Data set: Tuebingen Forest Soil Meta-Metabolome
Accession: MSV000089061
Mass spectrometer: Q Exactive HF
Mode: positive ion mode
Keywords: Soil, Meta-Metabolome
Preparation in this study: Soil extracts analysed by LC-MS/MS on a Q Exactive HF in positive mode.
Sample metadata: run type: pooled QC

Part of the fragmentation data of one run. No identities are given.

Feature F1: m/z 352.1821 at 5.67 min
{"mzs": [73.0473, 74.0970, 80.9483, 91.0577, 95.0860, 129.9876, 201.0458, 219.0573, 222.7606, 279.0587, 279.0932, 280.0962, 285.0093, 303.3228],
 "intensities": [9, 36, 8, 13, 4, 12, 7, 10, 4, 5, 100, 28, 13, 6]}

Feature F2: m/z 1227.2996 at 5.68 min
{"mzs": [167.0576, 217.0574, 303.3310, 306.8105, 306.8442, 307.0623, 307.3089, 791.4139, 852.6309, 994.2242, 1035.2728, 1212.2911, 1227.3000],
 "intensities": [1, 4, 1, 1, 1, 1, 1, 1, 1, 1, 1, 1, 100]}

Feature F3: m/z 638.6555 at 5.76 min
{"mzs": [57.0706, 74.0970, 281.2950, 282.2782, 283.2832, 299.3057, 300.3092, 309.3259, 310.3093, 311.3137, 327.3370, 328.3394, 565.5665, 566.5670],
 "intensities": [10, 60, 29, 98, 22, 28, 6, 27, 100, 24, 26, 6, 10, 6]}

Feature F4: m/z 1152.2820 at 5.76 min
{"mzs": [91.0579, 128.0279, 128.1389, 195.9624, 214.9488, 218.0936, 224.1555, 303.3356, 358.1837, 542.1976, 1152.2826],
 "intensities": [2, 6, 6, 3, 2, 16, 2, 3, 3, 3, 100]}

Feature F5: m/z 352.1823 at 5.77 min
{"mzs": [57.0704, 73.0472, 74.0970, 75.0999, 80.9483, 90.9772, 91.0580, 129.9870, 201.0460, 219.0569, 279.0932, 280.0966, 285.0092, 303.3324],
 "intensities": [3, 12, 32, 3, 6, 4, 14, 6, 7, 8, 100, 26, 14, 5]}

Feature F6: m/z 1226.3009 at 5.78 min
{"mzs": [91.0577, 285.0121, 287.0056, 289.8799, 299.0619, 300.0610, 306.8120, 357.0693, 359.0292, 361.0246, 945.6610, 1211.2633, 1212.2626, 1226.3004],
 "intensities": [1, 1, 1, 1, 1, 1, 1, 2, 1, 1, 1, 1, 1, 100]}

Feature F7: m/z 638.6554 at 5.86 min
{"mzs": [57.0706, 74.0970, 281.2949, 282.2784, 283.2828, 299.3056, 300.3085, 309.3261, 310.3093, 311.3134, 327.3366, 328.3390, 565.5660, 566.5715],
 "intensities": [7, 55, 29, 100, 20, 27, 6, 26, 94, 24, 26, 7, 9, 5]}

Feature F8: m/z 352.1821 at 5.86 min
{"mzs": [73.0472, 74.0970, 80.9483, 91.0577, 129.9875, 201.0469, 219.0558, 272.8229, 279.0932, 280.0965, 285.0095, 303.3416],
 "intensities": [11, 38, 6, 10, 4, 5, 9, 3, 100, 27, 10, 14]}

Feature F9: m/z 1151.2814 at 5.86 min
{"mzs": [91.0577, 127.9160, 128.0279, 128.1389, 303.3244, 336.7877, 355.7498, 357.0683, 359.0315, 514.0422, 996.2538, 1151.2832],
 "intensities": [5, 5, 5, 6, 4, 3, 3, 3, 3, 3, 3, 100]}

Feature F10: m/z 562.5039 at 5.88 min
{"mzs": [57.0706, 74.0970, 217.2574, 281.2956, 282.2434, 282.2789, 299.3053, 303.3112, 303.3457, 309.3273, 310.3103, 327.3369],
 "intensities": [7, 51, 17, 19, 5, 100, 12, 3, 3, 18, 92, 12]}

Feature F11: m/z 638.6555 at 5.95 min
{"mzs": [57.0706, 74.0970, 218.8902, 281.2949, 282.2783, 283.2828, 299.3052, 300.3090, 309.3259, 310.3094, 311.3143, 327.3368, 328.3405, 565.5661],
 "intensities": [9, 54, 4, 26, 100, 20, 25, 5, 26, 97, 25, 24, 5, 10]}

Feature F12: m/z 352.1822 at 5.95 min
{"mzs": [57.0706, 73.0473, 74.0969, 91.0575, 109.1015, 129.9878, 201.0451, 219.0560, 279.0931, 280.0970, 281.0981, 285.0085, 303.3130, 303.3531],
 "intensities": [4, 11, 33, 12, 4, 6, 7, 8, 100, 16, 4, 7, 9, 6]}

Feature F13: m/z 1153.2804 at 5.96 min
{"mzs": [87.0479, 119.9908, 128.1384, 170.0185, 303.3308, 1153.2826],
 "intensities": [2, 2, 3, 2, 4, 100]}

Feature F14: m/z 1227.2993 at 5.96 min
{"mzs": [150.0104, 191.8030, 217.0912, 303.3139, 306.8125, 307.0626, 307.0959, 307.3084, 635.0824, 1086.4288, 1213.2820, 1227.2991],
 "intensities": [1, 1, 5, 1, 1, 1, 1, 1, 1, 1, 1, 100]}

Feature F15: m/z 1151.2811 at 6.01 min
{"mzs": [91.0579, 127.9165, 128.0280, 128.1393, 218.2413, 247.9117, 269.9990, 358.0666, 361.0291, 452.1298, 526.2282, 931.2581, 1151.2819],
 "intensities": [4, 6, 4, 4, 15, 2, 3, 3, 3, 3, 3, 3, 100]}

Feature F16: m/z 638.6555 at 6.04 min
{"mzs": [57.0706, 74.0970, 281.2949, 282.2783, 283.2833, 299.3055, 300.3076, 309.3258, 310.3092, 311.3143, 327.3370, 328.3388, 565.5681, 566.5745],
 "intensities": [7, 59, 29, 100, 21, 29, 5, 28, 99, 23, 21, 6, 10, 6]}

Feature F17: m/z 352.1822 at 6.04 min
{"mzs": [57.0151, 73.0473, 74.0969, 91.0577, 129.9880, 201.0467, 217.8059, 217.8320, 219.0570, 255.2968, 279.0930, 280.0961, 285.0083, 303.3422],
 "intensities": [4, 15, 42, 11, 6, 10, 9, 25, 8, 5, 100, 20, 17, 6]}

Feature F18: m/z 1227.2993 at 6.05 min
{"mzs": [217.9229, 303.3274, 326.0499, 524.0797, 899.2374, 1091.1852, 1214.2596, 1227.2997],
 "intensities": [6, 1, 1, 1, 1, 1, 1, 100]}

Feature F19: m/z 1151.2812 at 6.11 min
{"mzs": [91.0578, 127.9157, 128.0273, 128.1380, 226.0440, 299.0615, 301.0629, 303.3047, 303.3402, 355.0696, 361.0266, 871.5342, 1151.2809],
 "intensities": [7, 6, 6, 6, 2, 5, 3, 2, 5, 3, 3, 2, 100]}

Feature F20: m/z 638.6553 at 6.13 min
{"mzs": [57.0705, 74.0969, 281.2948, 282.2783, 283.2825, 299.3048, 300.3086, 309.3258, 310.3091, 311.3137, 327.3365, 328.3405, 565.5654, 566.5676],
 "intensities": [8, 52, 28, 100, 20, 26, 5, 26, 93, 23, 23, 6, 12, 5]}

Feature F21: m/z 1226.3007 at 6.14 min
{"mzs": [91.0575, 204.2095, 218.8799, 285.0102, 301.0599, 303.3178, 306.8089, 306.8456, 307.0591, 355.0690, 1211.2874, 1212.2855, 1226.3003],
 "intensities": [1, 1, 4, 1, 1, 1, 1, 1, 1, 1, 1, 1, 100]}

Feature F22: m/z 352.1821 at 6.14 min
{"mzs": [57.0706, 59.0500, 73.0473, 74.0971, 80.9481, 91.0578, 129.9875, 201.0456, 217.8202, 219.0572, 279.0930, 280.0959, 285.0103, 303.3242],
 "intensities": [9, 6, 16, 50, 6, 17, 11, 7, 37, 7, 100, 26, 14, 9]}

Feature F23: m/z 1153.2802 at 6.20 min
{"mzs": [80.0187, 91.0582, 128.1380, 288.3094, 303.3218, 461.0142, 1153.2814],
 "intensities": [1, 1, 5, 2, 1, 1, 100]}

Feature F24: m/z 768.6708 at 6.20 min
{"mzs": [57.0705, 74.0970, 75.1003, 90.9771, 129.9876, 158.9638, 226.9523],
 "intensities": [15, 100, 4, 6, 4, 4, 6]}

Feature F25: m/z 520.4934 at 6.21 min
{"mzs": [57.0706, 69.0701, 74.0970, 75.1000, 85.1016, 89.0600, 303.3446],
 "intensities": [13, 5, 100, 4, 3, 4, 4]}

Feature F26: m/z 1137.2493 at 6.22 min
{"mzs": [127.9495, 711.9101, 955.5281, 1137.2500],
 "intensities": [4, 4, 5, 100]}

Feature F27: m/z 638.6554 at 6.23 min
{"mzs": [57.0705, 74.0970, 281.2945, 282.2783, 283.2839, 299.3054, 300.3094, 309.3262, 310.3093, 311.3146, 327.3366, 328.3391, 565.5667, 566.5643],
 "intensities": [8, 50, 22, 100, 20, 23, 5, 23, 92, 21, 19, 5, 8, 5]}

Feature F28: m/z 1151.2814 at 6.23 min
{"mzs": [91.0579, 127.9160, 128.0270, 128.1384, 219.8096, 285.0108, 286.0092, 287.0076, 299.0631, 355.0717, 357.0666, 360.0302, 361.0252, 1151.2810],
 "intensities": [8, 4, 5, 4, 4, 5, 4, 3, 4, 3, 3, 3, 3, 100]}

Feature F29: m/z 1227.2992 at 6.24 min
{"mzs": [129.9875, 218.8645, 218.8890, 226.9519, 265.9623, 304.9720, 306.8105, 306.8460, 307.0618, 558.3430, 1212.2910, 1227.2991],
 "intensities": [1, 1, 2, 1, 1, 1, 1, 1, 1, 1, 1, 100]}

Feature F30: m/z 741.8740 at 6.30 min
{"mzs": [57.0706, 59.0498, 62.9825, 74.0970, 75.1001, 90.9771, 129.9877, 158.9642, 197.9751, 219.7439, 226.9512, 265.9621, 266.9673, 589.4284],
 "intensities": [13, 12, 10, 58, 5, 71, 100, 49, 24, 8, 60, 82, 8, 8]}

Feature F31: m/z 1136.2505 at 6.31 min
{"mzs": [90.9771, 129.9889, 158.9644, 179.0658, 226.9527, 265.9625, 303.3477, 357.0672, 451.8348, 508.0008, 784.1955, 1136.2507],
 "intensities": [7, 4, 4, 3, 8, 5, 5, 4, 3, 3, 4, 100]}

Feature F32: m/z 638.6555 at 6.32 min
{"mzs": [57.0705, 74.0970, 281.2949, 282.2782, 283.2850, 299.3054, 300.3089, 309.3259, 310.3094, 311.3148, 327.3365, 328.3386, 565.5667, 566.5712],
 "intensities": [8, 57, 27, 100, 18, 25, 6, 26, 96, 21, 23, 7, 12, 6]}

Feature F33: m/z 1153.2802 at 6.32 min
{"mzs": [90.9772, 91.0578, 128.1384, 128.1499, 135.0024, 157.8692, 158.9655, 167.0556, 226.9511, 303.3159, 303.3519, 375.7842, 1140.2908, 1153.2810],
 "intensities": [2, 1, 5, 1, 1, 1, 1, 1, 1, 2, 1, 1, 1, 100]}

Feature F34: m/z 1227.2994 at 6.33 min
{"mzs": [90.9769, 91.0577, 129.9871, 158.9637, 226.9510, 265.9625, 287.0086, 299.0617, 303.3138, 306.8095, 307.0609, 360.0263, 1212.2863, 1227.2993],
 "intensities": [1, 1, 1, 1, 1, 1, 1, 1, 1, 1, 1, 1, 1, 100]}

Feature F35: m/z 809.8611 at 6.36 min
{"mzs": [57.0706, 62.9824, 74.0970, 75.1003, 90.9771, 129.9876, 158.9643, 197.9742, 226.9515, 265.9617, 266.9645],
 "intensities": [14, 4, 100, 5, 28, 31, 19, 10, 29, 35, 3]}

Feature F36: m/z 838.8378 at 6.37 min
{"mzs": [74.0970, 75.1003, 90.9772, 129.9877, 158.9641, 226.9516, 265.9614, 294.9393, 362.9258],
 "intensities": [100, 3, 48, 4, 55, 91, 4, 4, 19]}

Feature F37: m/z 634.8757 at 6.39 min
{"mzs": [57.0706, 74.0970, 90.9771, 129.9877, 158.9641, 226.9514, 227.9542, 281.2959, 282.2794, 299.3047, 303.3234, 309.3248, 310.3099, 327.3367],
 "intensities": [3, 17, 100, 3, 76, 96, 4, 7, 25, 8, 6, 7, 26, 7]}

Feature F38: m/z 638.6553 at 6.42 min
{"mzs": [57.0705, 74.0970, 281.2950, 282.2782, 283.2858, 299.3055, 300.3087, 309.3260, 310.3092, 311.3158, 327.3366, 328.3393, 565.5674, 566.5660],
 "intensities": [9, 56, 25, 100, 19, 22, 6, 25, 97, 20, 20, 5, 9, 5]}

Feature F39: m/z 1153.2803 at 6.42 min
{"mzs": [90.9771, 91.0577, 128.1378, 158.9639, 167.0550, 219.7766, 219.8024, 226.9518, 270.9777, 285.0105, 287.0081, 299.0633, 300.0691, 1153.2809],
 "intensities": [2, 1, 4, 2, 2, 2, 1, 3, 1, 2, 1, 1, 1, 100]}

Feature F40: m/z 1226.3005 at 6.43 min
{"mzs": [90.9770, 91.0576, 158.9640, 226.9514, 265.9642, 285.0102, 287.0078, 299.0628, 300.0634, 301.0575, 303.3151, 357.0664, 361.0256, 1226.3011],
 "intensities": [2, 2, 2, 4, 1, 2, 2, 2, 1, 1, 1, 1, 2, 100]}

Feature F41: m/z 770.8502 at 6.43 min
{"mzs": [57.0706, 74.0970, 90.9771, 158.9640, 217.0505, 226.9513, 227.9550, 294.9384, 362.9263],
 "intensities": [6, 27, 65, 56, 11, 100, 3, 4, 9]}

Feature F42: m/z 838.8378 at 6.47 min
{"mzs": [74.0970, 90.9771, 129.9873, 158.9640, 226.9512, 227.9538, 294.9377, 362.9253, 430.9119],
 "intensities": [70, 49, 3, 51, 100, 4, 5, 18, 4]}

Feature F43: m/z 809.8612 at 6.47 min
{"mzs": [57.0706, 62.9823, 74.0970, 75.1001, 90.9771, 129.9876, 158.9640, 197.9745, 226.9515, 265.9328, 265.9620, 303.3482],
 "intensities": [15, 3, 100, 5, 27, 35, 22, 8, 32, 3, 38, 3]}

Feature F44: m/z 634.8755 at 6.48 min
{"mzs": [74.0970, 90.9771, 158.9640, 226.9513, 227.9538, 281.2939, 282.2791, 299.3044, 303.3334, 309.3248, 310.3105, 327.3368, 565.5641],
 "intensities": [16, 100, 78, 99, 4, 8, 24, 5, 5, 6, 26, 7, 3]}

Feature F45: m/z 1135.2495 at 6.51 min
{"mzs": [90.9770, 91.0577, 167.0560, 226.9518, 285.0116, 287.0079, 299.0617, 300.0636, 301.0612, 355.0701, 357.0673, 359.0283, 361.0266, 1135.2500],
 "intensities": [9, 14, 6, 11, 9, 7, 10, 7, 7, 7, 12, 7, 8, 100]}

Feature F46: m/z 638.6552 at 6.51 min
{"mzs": [57.0706, 74.0970, 281.2948, 282.2780, 283.2862, 299.3057, 300.3090, 309.3259, 310.3092, 311.3163, 327.3365, 328.3400, 565.5676, 566.5696],
 "intensities": [9, 61, 27, 100, 18, 26, 5, 25, 100, 21, 23, 6, 11, 5]}

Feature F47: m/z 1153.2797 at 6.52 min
{"mzs": [90.9772, 91.0578, 128.1380, 129.9880, 135.0032, 158.9642, 226.9519, 270.9783, 285.0102, 287.0080, 288.3080, 301.0592, 359.0287, 1153.2804],
 "intensities": [2, 1, 4, 1, 1, 1, 3, 1, 1, 1, 1, 1, 1, 100]}

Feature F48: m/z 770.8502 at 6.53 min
{"mzs": [57.0706, 74.0969, 90.9771, 158.9639, 226.9512, 227.9536, 362.9260],
 "intensities": [5, 20, 68, 59, 100, 4, 11]}

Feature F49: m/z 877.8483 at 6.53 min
{"mzs": [62.9823, 74.0970, 75.1002, 90.9771, 129.9877, 158.9640, 197.9751, 226.9513, 265.9619, 266.9652, 362.9254, 401.9376, 469.9223, 549.1716],
 "intensities": [6, 100, 6, 51, 59, 46, 16, 81, 79, 6, 11, 15, 5, 4]}

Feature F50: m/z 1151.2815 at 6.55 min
{"mzs": [91.0579, 128.0264, 128.1374, 217.2742, 226.9513, 285.0096, 287.0082, 299.0622, 355.0710, 356.0699, 357.0671, 359.0259, 361.0268, 1151.2819],
 "intensities": [10, 5, 5, 7, 5, 9, 6, 6, 5, 5, 5, 5, 6, 100]}

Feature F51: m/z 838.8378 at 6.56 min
{"mzs": [74.0970, 90.9771, 158.9640, 226.9513, 227.9533, 294.9390, 362.9255, 430.9174],
 "intensities": [75, 54, 57, 100, 5, 5, 19, 6]}

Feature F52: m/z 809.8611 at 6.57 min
{"mzs": [57.0705, 59.0496, 62.9822, 74.0970, 75.1000, 90.9770, 129.9876, 158.9641, 197.9746, 226.9514, 265.9620],
 "intensities": [16, 4, 3, 100, 5, 28, 33, 23, 8, 37, 35]}

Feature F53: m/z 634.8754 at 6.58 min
{"mzs": [74.0970, 90.9771, 158.9640, 216.9020, 226.9513, 227.9548, 281.2945, 282.2787, 299.3047, 309.3255, 310.3102, 327.3358, 565.5607],
 "intensities": [15, 100, 78, 10, 99, 4, 5, 21, 4, 6, 21, 4, 3]}

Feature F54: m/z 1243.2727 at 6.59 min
{"mzs": [90.9771, 158.9641, 226.9512, 265.9629, 349.1865, 362.9242, 430.9141, 462.0135, 498.8990, 566.8947, 891.5280],
 "intensities": [22, 36, 100, 6, 5, 23, 27, 5, 10, 7, 5]}

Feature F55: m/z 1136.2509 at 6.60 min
{"mzs": [90.9773, 91.0580, 129.9881, 158.9645, 217.0694, 226.9522, 265.9629, 287.0076, 299.0626, 301.0612, 303.3326, 361.0276, 362.0294, 1136.2515],
 "intensities": [5, 5, 4, 4, 14, 8, 4, 3, 3, 3, 4, 3, 3, 100]}

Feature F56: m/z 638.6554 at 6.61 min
{"mzs": [57.0706, 74.0970, 281.2950, 282.2784, 283.2870, 299.3054, 300.3082, 309.3260, 310.3093, 311.3161, 327.3366, 328.3392, 565.5671, 566.5683],
 "intensities": [10, 59, 27, 100, 17, 24, 6, 27, 94, 20, 24, 6, 9, 5]}

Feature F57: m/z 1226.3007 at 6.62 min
{"mzs": [90.9769, 91.0575, 158.9641, 225.0422, 226.9516, 265.9630, 285.0101, 287.0071, 303.3129, 303.3534, 357.0679, 360.0290, 361.0259, 1226.2999],
 "intensities": [2, 2, 1, 1, 3, 1, 2, 2, 1, 1, 2, 1, 2, 100]}

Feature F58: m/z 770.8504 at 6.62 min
{"mzs": [57.0704, 74.0970, 90.9771, 158.9641, 217.0538, 226.9513, 227.9543, 294.9383, 362.9260],
 "intensities": [3, 17, 68, 63, 7, 100, 5, 4, 10]}

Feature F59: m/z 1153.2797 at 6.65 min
{"mzs": [90.9771, 91.0579, 128.1379, 128.1498, 158.9644, 167.0560, 226.9524, 285.0097, 299.0642, 301.0616, 303.3157, 357.0689, 361.0247, 1153.2808],
 "intensities": [1, 1, 4, 1, 1, 1, 3, 1, 1, 1, 1, 1, 1, 100]}

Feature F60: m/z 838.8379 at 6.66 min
{"mzs": [74.0970, 90.9771, 158.9641, 226.9513, 227.9556, 294.9385, 362.9265, 430.9157],
 "intensities": [60, 49, 50, 100, 4, 6, 20, 5]}

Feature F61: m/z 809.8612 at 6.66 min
{"mzs": [57.0706, 59.0497, 62.9823, 74.0970, 75.1001, 90.9771, 129.9875, 158.9642, 197.9753, 226.9514, 265.9622],
 "intensities": [13, 3, 4, 100, 4, 26, 32, 23, 8, 29, 34]}

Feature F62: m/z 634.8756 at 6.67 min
{"mzs": [74.0970, 90.9771, 158.9640, 226.9512, 227.9551, 281.2951, 282.2791, 299.3048, 309.3249, 310.3105, 327.3350],
 "intensities": [12, 100, 74, 94, 4, 5, 19, 4, 4, 18, 4]}

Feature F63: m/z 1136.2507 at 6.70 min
{"mzs": [90.9772, 91.0578, 129.9877, 158.9642, 167.0555, 226.9517, 285.0101, 287.0082, 299.0623, 303.3132, 357.0678, 360.0281, 361.0289, 1136.2498],
 "intensities": [5, 7, 3, 5, 3, 8, 3, 5, 4, 4, 2, 3, 3, 100]}

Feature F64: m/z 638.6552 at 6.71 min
{"mzs": [57.0705, 74.0970, 281.2950, 282.2782, 283.2874, 299.3054, 300.3093, 309.3261, 310.3093, 311.3170, 327.3371, 328.3407, 565.5676, 566.5719],
 "intensities": [10, 60, 29, 100, 19, 26, 6, 27, 96, 20, 24, 6, 11, 6]}

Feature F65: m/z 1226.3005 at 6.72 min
{"mzs": [90.9770, 91.0576, 158.9642, 226.9515, 265.9622, 299.0626, 300.0627, 301.0611, 306.8100, 355.0696, 356.0715, 357.0685, 361.0268, 1226.3004],
 "intensities": [3, 2, 3, 5, 1, 2, 2, 2, 2, 1, 2, 2, 2, 100]}

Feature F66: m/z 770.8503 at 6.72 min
{"mzs": [57.0705, 74.0971, 90.9771, 158.9641, 226.9514, 227.9554, 294.9395, 303.3188, 362.9257],
 "intensities": [3, 15, 63, 55, 100, 5, 4, 3, 9]}

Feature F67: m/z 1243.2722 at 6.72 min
{"mzs": [90.9770, 99.1235, 158.9641, 226.9514, 265.9614, 294.9363, 303.3219, 362.9255, 419.0175, 430.9123, 498.8986, 566.8831],
 "intensities": [19, 5, 40, 100, 6, 7, 17, 24, 4, 27, 8, 5]}

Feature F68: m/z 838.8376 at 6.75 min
{"mzs": [74.0970, 90.9771, 158.9640, 226.9513, 227.9551, 294.9379, 362.9261, 430.9153],
 "intensities": [54, 50, 55, 100, 3, 6, 15, 6]}

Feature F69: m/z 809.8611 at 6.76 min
{"mzs": [57.0705, 62.9825, 74.0970, 75.1005, 90.9771, 129.9877, 158.9641, 197.9744, 226.9511, 265.9622],
 "intensities": [13, 3, 100, 5, 22, 31, 19, 9, 27, 35]}

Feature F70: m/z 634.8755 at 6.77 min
{"mzs": [57.0705, 74.0970, 90.9771, 158.9640, 216.8957, 226.9513, 227.9555, 282.2791, 283.2641, 299.3067, 309.3249, 310.3098, 327.3373],
 "intensities": [3, 12, 100, 72, 7, 94, 4, 13, 3, 4, 3, 16, 4]}

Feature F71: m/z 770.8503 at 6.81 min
{"mzs": [57.0706, 74.0969, 90.9770, 158.9639, 226.9511, 227.9548, 294.9370, 303.3336, 362.9260],
 "intensities": [4, 17, 64, 61, 100, 5, 3, 3, 8]}

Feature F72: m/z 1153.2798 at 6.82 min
{"mzs": [90.9772, 91.0579, 128.1381, 129.9881, 158.9648, 226.9515, 270.9789, 285.0097, 299.0621, 301.0600, 303.3368, 357.0678, 361.0286, 1153.2804],
 "intensities": [1, 2, 5, 1, 2, 3, 1, 1, 1, 1, 2, 1, 1, 100]}

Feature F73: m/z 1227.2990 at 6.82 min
{"mzs": [90.9768, 129.9875, 158.9644, 220.2067, 226.9514, 265.9625, 299.0645, 303.3237, 306.8108, 307.0614, 362.9270, 430.9132, 1212.2684, 1227.2990],
 "intensities": [3, 1, 3, 1, 4, 1, 1, 1, 1, 1, 1, 1, 1, 100]}

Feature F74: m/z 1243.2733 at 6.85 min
{"mzs": [90.9770, 129.9872, 158.9641, 203.9208, 226.9510, 362.9258, 430.9138, 498.9001, 566.8909, 967.5838],
 "intensities": [26, 4, 29, 4, 100, 27, 33, 10, 7, 4]}

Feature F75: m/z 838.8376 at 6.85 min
{"mzs": [74.0970, 90.9771, 158.9640, 226.9512, 227.9547, 294.9392, 362.9265, 430.9145],
 "intensities": [59, 50, 52, 100, 4, 5, 17, 5]}

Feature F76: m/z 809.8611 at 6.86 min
{"mzs": [57.0705, 74.0969, 75.1002, 90.9770, 129.9875, 158.9639, 197.9748, 226.9513, 265.9620, 266.9651],
 "intensities": [13, 100, 4, 28, 36, 22, 10, 33, 41, 3]}

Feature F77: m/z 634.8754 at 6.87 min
{"mzs": [74.0970, 90.9770, 158.9639, 216.8982, 226.9512, 227.9551, 281.2954, 282.2787, 299.3051, 310.3103],
 "intensities": [10, 100, 78, 6, 93, 4, 4, 12, 4, 13]}

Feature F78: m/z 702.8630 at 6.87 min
{"mzs": [74.0970, 89.0601, 90.9771, 158.9641, 226.9513, 227.9549, 362.9254],
 "intensities": [5, 4, 75, 63, 100, 4, 5]}

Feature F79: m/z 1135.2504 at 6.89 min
{"mzs": [91.0579, 167.0557, 226.9511, 285.0075, 287.0088, 299.0603, 300.0629, 301.0595, 355.0703, 356.0720, 357.0690, 360.0298, 361.0261, 1135.2501],
 "intensities": [16, 7, 7, 9, 8, 10, 7, 8, 6, 7, 8, 6, 10, 100]}

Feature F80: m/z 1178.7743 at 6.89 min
{"mzs": [90.9771, 129.9868, 158.9639, 226.9512, 227.9542, 265.9605, 294.9375, 362.9258, 430.9135, 498.9046, 566.8860],
 "intensities": [29, 4, 42, 100, 3, 3, 6, 24, 27, 6, 4]}

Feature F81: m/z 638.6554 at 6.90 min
{"mzs": [57.0706, 74.0970, 281.2949, 282.2783, 283.2587, 283.2827, 299.3055, 309.3261, 310.3094, 311.3190, 327.3362, 328.3400, 565.5668, 566.5671],
 "intensities": [11, 58, 26, 100, 8, 15, 26, 28, 94, 16, 23, 5, 11, 7]}

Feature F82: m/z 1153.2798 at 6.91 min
{"mzs": [90.9771, 91.0577, 128.1377, 128.1497, 158.9644, 226.9513, 270.9776, 285.0098, 288.3067, 299.0626, 357.0702, 361.0255, 362.9260, 1153.2799],
 "intensities": [3, 2, 4, 1, 2, 4, 1, 2, 1, 2, 2, 1, 1, 100]}

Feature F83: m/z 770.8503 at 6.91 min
{"mzs": [74.0970, 90.9771, 158.9641, 226.9514, 227.9548, 294.9378, 362.9260],
 "intensities": [12, 62, 58, 100, 4, 4, 10]}

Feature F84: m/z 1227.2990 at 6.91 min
{"mzs": [90.9771, 91.0576, 158.9644, 220.2017, 226.9505, 265.9615, 303.3310, 306.8109, 307.0628, 357.0684, 362.9271, 430.9130, 1213.2966, 1227.2990],
 "intensities": [3, 1, 2, 2, 4, 1, 1, 1, 1, 1, 1, 1, 1, 100]}

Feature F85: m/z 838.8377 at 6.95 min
{"mzs": [74.0970, 90.9771, 158.9640, 226.9514, 227.9549, 294.9382, 362.9262, 430.9122],
 "intensities": [49, 50, 53, 100, 5, 5, 18, 5]}

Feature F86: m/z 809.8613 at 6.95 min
{"mzs": [57.0705, 62.9821, 74.0970, 75.1000, 90.9772, 129.9876, 158.9642, 197.9748, 226.9513, 265.9622, 303.3183],
 "intensities": [16, 5, 100, 5, 31, 43, 24, 13, 42, 43, 6]}

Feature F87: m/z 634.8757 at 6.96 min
{"mzs": [74.0970, 90.9771, 158.9641, 216.8926, 226.9513, 227.9551, 282.2793, 283.2633, 310.3106],
 "intensities": [8, 100, 71, 6, 85, 4, 10, 3, 9]}

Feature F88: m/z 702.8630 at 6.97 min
{"mzs": [74.0970, 89.0601, 90.9771, 158.9640, 226.9513, 227.9548, 362.9256],
 "intensities": [5, 5, 75, 63, 100, 4, 6]}

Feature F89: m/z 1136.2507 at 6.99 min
{"mzs": [90.9771, 91.0579, 158.9642, 226.9513, 265.9621, 285.0101, 286.0103, 287.0089, 301.0600, 303.3300, 355.0700, 357.0699, 361.0269, 1136.2510],
 "intensities": [5, 5, 4, 6, 3, 3, 3, 5, 4, 5, 2, 4, 3, 100]}

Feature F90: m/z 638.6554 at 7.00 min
{"mzs": [57.0705, 74.0970, 281.2948, 282.2782, 283.2594, 283.2834, 299.3056, 300.3081, 309.3257, 310.3094, 311.3114, 327.3363, 328.3403, 565.5665],
 "intensities": [8, 62, 26, 91, 9, 12, 26, 7, 25, 100, 20, 22, 7, 9]}

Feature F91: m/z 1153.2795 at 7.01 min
{"mzs": [90.9770, 91.0576, 128.1378, 158.9643, 226.9511, 265.9634, 285.0107, 286.0109, 301.0598, 303.3284, 355.0709, 357.0691, 1138.2606, 1153.2805],
 "intensities": [2, 2, 4, 2, 4, 1, 1, 1, 2, 1, 1, 1, 1, 100]}
